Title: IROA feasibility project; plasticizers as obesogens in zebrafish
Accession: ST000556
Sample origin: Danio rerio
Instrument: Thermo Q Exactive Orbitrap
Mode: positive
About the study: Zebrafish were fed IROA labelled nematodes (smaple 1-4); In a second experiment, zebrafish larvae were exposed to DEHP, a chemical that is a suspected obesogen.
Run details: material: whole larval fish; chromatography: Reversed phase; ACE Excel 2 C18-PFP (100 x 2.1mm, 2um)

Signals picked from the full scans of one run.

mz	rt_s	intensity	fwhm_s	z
369.188	654	1.2e5	4	-
362.217	654	3.8e4	3	-
467.092	654	6.8e4	2	-
88.023	654	1.9e5	20	-
88.076	655	1.9e5	313	-
90.507	655	6.0e4	9	-
171.138	655	5.5e4	3	-
261.109	656	1.8e5	3	1
163.075	656	6.4e4	4	1
239.127	656	5.3e4	4	-
227.128	656	3.7e4	6	-
114.017	656	4.7e4	84	-
268.225	657	2.4e5	2	1
226.127	657	1.7e5	2	2
163.111	657	7.1e4	3	1
348.274	657	5.4e4	2	-
353.228	658	2.9e5	2	1
313.236	658	2.4e5	2	1
139.111	658	6.6e4	5	-
185.153	658	7.7e4	3	-
293.135	658	3.9e4	3	-
237.184	658	3.9e4	3	-
89.507	658	1.5e5	3	-
207.136	658	5.5e4	3	-
125.096	658	4.4e4	9	-
366.283	659	1.1e5	5	1
90.503	659	5.8e4	6	-
385.183	660	1.0e5	5	1
102.006	660	9.2e4	6	-
349.257	660	5.2e4	4	-
231.158	660	1.5e5	2	1
213.148	660	8.3e4	3	1
371.239	660	6.4e4	5	1
253.104	660	6.0e4	3	-
73.532	660	5.9e4	13	-
176.083	660	5.3e4	2	-
92.522	660	2.7e5	32	-
327.141	660	2.5e5	3	1
83.517	660	7.7e4	13	-
387.274	660	5.9e4	4	1
343.114	660	4.5e4	3	-
90.507	661	5.8e4	2	-
166.112	661	4.5e4	7	-
367.172	661	3.8e4	6	-
309.166	662	4.4e4	7	-
369.189	662	4.7e4	3	1
200.073	662	4.1e4	3	-
89.507	662	1.3e5	7	-
90.550	663	5.1e4	3	-
163.075	663	7.0e4	4	-
341.157	663	5.3e4	4	-
90.505	663	5.5e4	6	-
239.127	664	1.3e5	3	-
163.039	664	7.2e4	3	-
406.286	664	4.6e4	4	-
205.614	665	2.9e5	2	2
295.227	665	2.7e5	2	1
322.186	665	8.1e4	2	-
350.217	665	3.8e4	2	-
226.128	665	1.4e5	2	2
97.991	665	1.1e5	61	-
286.958	665	8.0e4	2	-
348.274	665	6.1e4	2	-
284.961	665	8.7e4	2	-
343.114	665	4.6e4	3	-
405.285	665	1.8e5	4	-
385.182	665	1.5e5	3	1
222.120	665	6.7e4	4	2
387.274	666	6.3e4	4	1
243.158	666	3.8e4	2	-
192.138	666	1.4e5	2	1
195.174	666	3.0e5	2	1
235.166	666	2.3e5	2	1
177.164	666	1.8e5	2	1
102.007	666	8.1e4	14	-
111.522	666	6.0e4	33	-
213.185	666	4.2e4	2	-
343.187	666	3.8e4	2	-
253.142	667	3.7e4	2	-
89.507	667	1.2e5	5	-
199.169	667	8.3e4	2	-
73.532	667	5.7e4	7	-
293.171	668	9.7e4	5	1
151.148	668	9.4e4	2	1
181.086	668	7.7e4	4	-
215.163	668	7.2e4	2	-
169.159	668	7.1e4	3	-
237.145	668	6.1e4	4	-
271.190	668	4.2e4	6	-
616.460	668	7.7e4	5	-
197.153	668	5.1e4	3	-
168.085	668	3.9e4	2	-
253.081	669	7.2e4	2	-
311.146	669	1.1e5	3	1
209.092	669	4.8e4	2	-
181.041	670	1.8e5	3	2
169.533	670	9.2e4	3	2
160.527	670	7.5e4	3	-
224.063	670	6.3e4	3	-
171.138	671	7.5e4	6	-
178.035	671	1.1e5	2	-
199.169	671	5.1e4	3	-
149.521	671	4.9e4	2	-
136.075	671	4.7e4	3	-
132.029	671	3.7e4	2	-
318.130	671	2.8e5	2	1
312.141	671	7.0e4	2	1
179.070	671	5.7e4	2	-
90.502	671	5.2e4	10	-
157.122	671	5.2e4	10	-
160.034	671	5.1e4	2	-
116.034	671	3.9e4	2	-
79.018	671	3.0e5	8	-
293.171	671	1.1e5	3	1
193.973	671	4.8e4	31	-
271.190	671	4.6e4	3	-
90.550	672	4.4e4	7	-
369.189	672	8.8e4	3	1
341.157	672	5.9e4	3	-
104.532	672	3.7e4	15	-
82.022	673	1.5e5	7	-
102.061	673	8.9e4	14	-
301.200	673	4.9e4	3	-
99.014	673	3.9e4	2	-
183.138	673	3.7e4	14	-
155.106	674	1.3e5	4	1
216.231	674	4.0e4	2	-
82.022	675	1.5e5	12	-
90.507	675	5.4e4	7	-
197.153	676	1.5e5	3	1
109.076	676	5.6e4	50	-
168.086	677	6.7e4	2	-
94.065	677	4.1e4	84	-
195.174	677	4.2e4	3	-
73.532	678	5.8e4	12	-
244.226	678	4.4e4	2	-
149.521	678	4.2e4	2	-
178.035	678	9.3e4	2	-
312.141	678	5.3e4	2	1
201.112	678	5.3e4	4	-
83.517	678	5.5e4	9	-
79.018	679	2.9e5	5	-
268.187	680	5.7e4	11	-
127.112	680	4.9e4	3	-
141.127	680	3.7e4	5	-
251.181	681	1.3e5	11	-
102.064	681	5.2e4	3	-
99.014	681	4.9e4	7	-
169.122	681	8.8e4	3	-
281.171	681	6.0e4	6	-
90.507	681	6.0e4	4	-
266.151	683	7.2e4	11	-
166.097	683	2.2e5	108	-
102.007	683	7.3e4	3	-
195.137	683	4.2e4	3	-
98.984	684	9.8e4	124	-
165.113	684	5.8e4	86	-
163.093	684	4.8e4	2	-
205.179	684	9.2e4	2	-
273.252	684	7.1e4	1	-
215.163	684	6.8e4	2	-
331.248	684	6.7e4	3	1
369.189	684	6.4e4	2	-
353.229	684	6.5e4	2	-
225.195	685	2.5e5	2	1
345.112	685	1.4e5	3	1
167.034	685	5.2e4	1	-
181.122	685	1.1e5	3	-
124.515	685	1.0e5	3	-
135.558	685	6.3e4	3	-
132.540	685	5.0e4	2	-
172.045	685	4.6e4	3	-
591.199	685	4.0e4	2	-
123.033	685	1.7e5	3	-
144.048	685	1.5e5	3	-
147.025	685	7.3e4	2	-
245.059	685	4.6e4	2	-
223.096	685	2.6e5	2	-
185.060	685	2.3e5	2	2
289.049	685	1.9e5	3	1
144.563	685	1.9e5	2	-
151.533	685	1.2e5	2	-
186.054	685	1.0e5	2	-
389.645	685	9.3e4	2	-
884.329	685	9.3e4	1	1
156.070	685	8.2e4	2	-
369.111	685	7.0e4	2	-
227.567	685	5.8e4	1	-
160.539	685	4.6e4	2	-
152.533	685	4.3e4	1	-
469.163	685	4.1e4	2	-
597.216	685	2.4e5	2	1
141.044	685	1.9e5	2	-
569.218	685	1.7e5	2	1
91.053	685	1.6e5	2	-
834.347	685	1.4e5	2	1
249.563	685	1.4e5	2	2
361.614	685	1.1e5	2	2
257.081	685	9.3e4	2	-
142.525	685	8.4e4	3	-
878.312	685	8.2e4	1	-
156.030	685	7.1e4	2	-
205.573	685	6.4e4	2	-
856.325	685	6.0e4	1	1
862.345	685	5.8e4	1	-
363.121	685	5.6e4	3	-
553.247	685	4.9e4	1	-
550.241	685	4.7e4	1	-
137.039	685	3.8e4	2	-
78.046	685	3.7e4	2	-
107.049	686	2.2e5	2	-
77.038	686	2.1e5	2	1
333.582	686	2.0e5	2	2
232.058	686	1.9e5	2	-
190.086	686	1.7e5	2	-
148.076	686	1.7e5	2	-
79.054	686	8.6e4	2	-
121.078	686	7.7e4	2	-
104.062	686	7.4e4	2	-
311.196	686	5.9e4	2	-
165.863	686	5.3e4	2	-
417.677	686	4.9e4	2	-
261.031	686	4.8e4	1	-
350.091	686	4.3e4	2	-
307.059	686	3.9e4	2	-
192.065	686	2.1e5	2	-
330.076	686	9.7e4	2	-
413.101	686	7.2e4	1	-
304.094	686	5.5e4	2	-
390.148	686	4.8e4	2	-
152.552	686	2.6e5	2	2
133.520	686	1.1e5	2	-
386.138	686	9.0e4	3	-
104.057	686	6.6e4	2	-
185.627	686	5.6e4	183	-
211.169	686	5.4e4	2	-
614.245	686	2.2e5	2	1
118.065	686	2.2e5	4	-
113.035	686	1.2e5	5	-
171.137	686	1.1e5	3	-
636.223	686	6.5e4	1	-
98.097	686	6.0e4	3	-
74.023	686	6.0e4	2	-
353.089	686	3.6e4	1	-
592.261	686	5.1e4	1	-
153.127	686	4.3e4	3	-
381.120	686	4.2e4	1	-
102.008	686	4.1e4	1	-
248.555	687	2.2e5	2	-
88.023	687	2.0e5	10	-
84.057	687	6.7e4	5	-
226.559	687	2.0e5	2	2
204.565	687	9.9e4	2	-
299.185	687	5.6e4	1	-
608.224	687	5.1e4	2	-
311.182	687	3.8e4	4	-
187.087	687	2.4e5	2	-
142.539	687	2.2e5	3	-
653.256	687	1.8e5	2	1
343.106	687	1.7e5	2	1
144.081	687	1.3e5	3	-
89.507	687	1.2e5	2	-
339.176	687	9.6e4	2	-
349.111	687	8.6e4	4	-
170.059	687	6.2e4	2	-
456.689	687	5.0e4	1	-
166.530	687	3.6e4	3	-
271.068	687	1.2e5	2	-
317.196	687	9.5e4	2	-
261.086	687	5.0e4	2	-
261.159	687	5.0e4	2	-
675.237	687	4.3e4	2	-
143.040	687	4.1e4	2	-
631.276	687	2.8e5	2	1
132.080	687	2.5e5	2	1
115.054	687	4.4e4	2	-
328.060	688	2.5e5	2	1
246.065	688	2.3e5	2	2
268.060	688	2.1e5	2	2
117.057	688	1.5e5	2	1
147.068	688	1.3e5	3	-
203.081	688	9.9e4	2	-
304.141	688	9.3e4	2	-
171.038	688	8.4e4	2	-
150.525	688	8.0e4	2	-
183.566	688	7.6e4	2	-
108.536	688	6.8e4	3	-
143.072	688	6.6e4	2	-
144.020	688	6.0e4	2	-
476.194	688	4.5e4	1	2
90.507	688	4.4e4	2	-
163.544	688	4.3e4	3	-
175.576	688	4.3e4	2	-
178.099	688	3.6e4	3	-
336.192	688	2.5e5	2	1
384.122	688	1.3e5	2	1
224.070	688	7.7e4	2	-
647.240	688	7.0e4	2	1
389.102	688	4.9e4	2	-
156.545	688	4.8e4	2	-
154.539	688	7.2e4	2	-
84.081	688	4.8e4	6	-
674.507	688	3.8e4	4	-
273.253	688	3.6e4	2	-
251.181	689	3.9e4	4	-
82.537	689	2.8e5	57	-
424.327	689	1.7e5	5	1
407.299	689	5.2e4	5	1
103.050	689	4.6e4	152	-
369.188	689	4.4e4	3	-
94.065	690	4.4e4	63	-
102.061	690	7.3e4	13	-
429.282	690	6.1e4	5	1
143.997	691	2.5e5	65	-
82.022	691	1.2e5	18	-
245.174	691	1.4e5	2	1
102.006	691	7.7e4	14	-
152.947	691	4.2e4	62	-
227.164	691	5.9e4	3	-
83.517	691	5.5e4	10	-
90.507	691	5.2e4	3	-
103.037	691	4.9e4	46	-
183.091	691	4.4e4	2	-
186.019	692	4.7e4	66	-
251.127	692	4.6e4	3	-
255.156	692	4.0e4	3	-
89.507	692	1.2e5	6	-
90.548	692	4.9e4	10	-
195.137	692	6.8e4	3	1
73.532	692	5.6e4	10	-
151.075	692	1.7e5	4	1
172.169	692	5.1e4	3	-
213.148	692	4.0e4	3	-
230.247	693	4.2e4	3	-
91.024	694	9.0e4	47	-
109.042	694	3.8e4	39	-
343.295	694	8.9e4	3	1
169.159	694	8.2e4	9	-
90.507	694	5.9e4	3	-
99.014	695	3.8e4	36	-
376.200	695	2.9e5	3	1
229.143	695	1.1e5	3	-
289.175	695	3.8e4	2	-
109.022	695	6.8e4	70	-
392.226	695	4.8e4	2	1
293.109	695	4.6e4	2	-
127.112	696	5.2e4	3	-
397.183	696	4.3e4	3	-
102.063	696	5.1e4	5	-
272.221	696	5.0e4	2	-
90.550	697	4.2e4	6	-
209.101	697	3.8e4	3	-
89.507	698	1.2e5	6	-
106.029	698	4.5e4	45	-
137.132	698	1.5e5	3	1
289.237	698	9.3e4	3	1
73.065	698	6.6e4	3	-
83.517	698	4.5e4	3	-
145.122	699	7.9e4	3	-
169.122	699	5.1e4	10	-
90.506	699	5.2e4	4	-
165.091	699	3.9e4	4	-
205.614	699	2.5e5	4	2
123.049	699	1.0e5	67	-
255.158	700	1.5e5	2	1
272.184	700	5.5e4	3	-
73.532	700	4.7e4	3	-
313.236	700	2.8e5	4	1
396.272	700	9.0e4	3	1
343.226	700	8.1e4	3	1
361.236	700	6.9e4	3	1
185.114	700	6.1e4	130	-
113.059	701	7.6e4	3	-
79.018	701	2.4e5	4	-
353.155	701	1.0e5	3	1
348.201	701	1.8e5	3	1
225.147	701	1.4e5	3	1
73.532	701	5.0e4	2	-
89.507	702	1.0e5	3	-
103.031	702	9.4e4	55	-
148.977	702	4.1e4	46	-
90.507	703	5.4e4	5	-
244.226	703	3.8e4	3	-
89.507	704	1.0e5	1	-
102.007	704	7.5e4	7	-
155.106	704	1.4e5	4	1
157.122	704	5.7e4	5	-
109.101	704	5.5e4	4	-
193.973	704	4.4e4	67	-
247.130	704	4.5e4	3	-
89.507	705	1.0e5	4	-
79.018	705	2.5e5	7	-
82.022	706	1.1e5	13	-
295.191	707	8.2e4	3	1
213.148	707	1.2e5	3	1
83.517	708	5.0e4	6	-
305.172	708	3.7e4	3	-
309.130	709	2.1e5	3	1
304.175	709	1.4e5	3	-
113.059	709	1.1e5	3	-
